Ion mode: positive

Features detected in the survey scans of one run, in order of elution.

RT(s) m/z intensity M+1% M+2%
398 301.254 1.2e1 - -
398 185.985 7.3e0 - -
398 169.977 2.0e1 - -
398 126.961 6.4e0 - -
399 110.018 2.3e1 - -
399 182.981 1.8e1 - -
399 112.521 6.1e0 - -
399 100.011 6.1e0 - -
400 156.977 1.6e1 - -
400 159.966 1.2e1 - -
400 117.936 7.1e0 - -
401 115.966 1.6e1 - -
401 100.508 1.7e1 - -
402 128.953 5.8e1 - -
402 141.960 4.8e1 - -
403 467.286 7.1e0 - -
404 186.956 4.5e1 - -
404 154.998 1.7e1 - -
404 143.962 1.3e1 - -
405 184.982 1.0e1 - -
405 159.114 7.1e0 - -
405 113.016 7.1e0 - -
407 112.956 1.7e1 - -
407 130.010 1.7e1 - -
407 201.002 7.1e0 - -
408 149.952 1.0e1 - -
408 111.517 8.1e0 - -
408 467.268 7.6e0 - -
409 111.985 2.5e1 - -
410 102.094 1.0e1 - -
411 141.962 5.2e1 - -
411 114.970 1.4e1 - -
411 112.963 1.4e1 - -
412 158.005 2.9e1 - -
412 114.975 1.1e1 - -
413 186.955 3.5e1 - -
414 111.523 8.1e0 - -
415 158.000 3.6e1 - -
416 143.957 1.1e1 - -
416 112.017 3.3e1 - -
416 130.011 1.7e1 - -
416 102.087 1.3e1 - -
417 110.018 2.9e1 - -
417 143.039 1.2e1 - -
417 112.520 6.1e0 - -
418 171.996 1.4e1 - -
418 285.167 1.0e1 - -
418 115.965 2.9e1 - -
418 159.961 1.4e1 - -
419 130.968 5.6e1 - -
420 100.508 1.6e1 - -
420 271.054 1.5e1 - -
420 139.985 1.5e1 - -
420 141.959 5.4e1 - -
420 102.013 1.7e1 - -
420 449.269 7.1e0 - -
421 126.958 1.2e1 - -
421 142.973 9.9e0 - -
421 1461.905 7.1e0 - -
422 497.136 4.5e1 - -
422 111.983 2.2e1 - -
423 130.009 1.9e1 - -
423 171.990 1.5e1 - -
424 201.006 8.1e0 - -
425 114.972 1.2e1 - -
425 115.964 2.4e1 - -
425 112.961 1.5e1 - -
425 117.959 7.1e0 - -
426 111.517 1.0e1 - -
426 241.880 1.2e1 - -
427 128.951 5.5e1 - -
428 154.995 1.8e1 - -
428 102.090 1.0e1 - -
429 467.280 1.2e1 - -
429 257.190 5.0e1 - -
429 133.101 3.0e1 - -
429 603.414 2.8e1 - -
429 585.407 2.7e1 - -
429 692.349 2.2e1 - -
429 363.175 1.7e1 - -
430 159.116 5.2e1 - -
430 505.355 4.5e1 - -
430 177.127 4.4e1 - -
430 367.184 4.1e1 - -
430 107.087 1.6e1 - -
430 307.084 5.2e1 - -
430 267.064 3.6e1 - -
430 387.147 2.8e1 - -
430 167.139 1.6e1 - -
430 156.962 1.0e1 - -
431 135.114 3.0e1 - -
431 150.130 1.6e1 - -
431 121.105 1.1e1 - -
432 163.034 8.1e0 - -
432 169.973 1.1e1 - -
432 102.087 1.0e1 - -
432 303.082 8.1e0 - -
433 143.959 6.1e0 - -
433 498.145 1.7e1 - -
434 111.985 1.6e1 - -
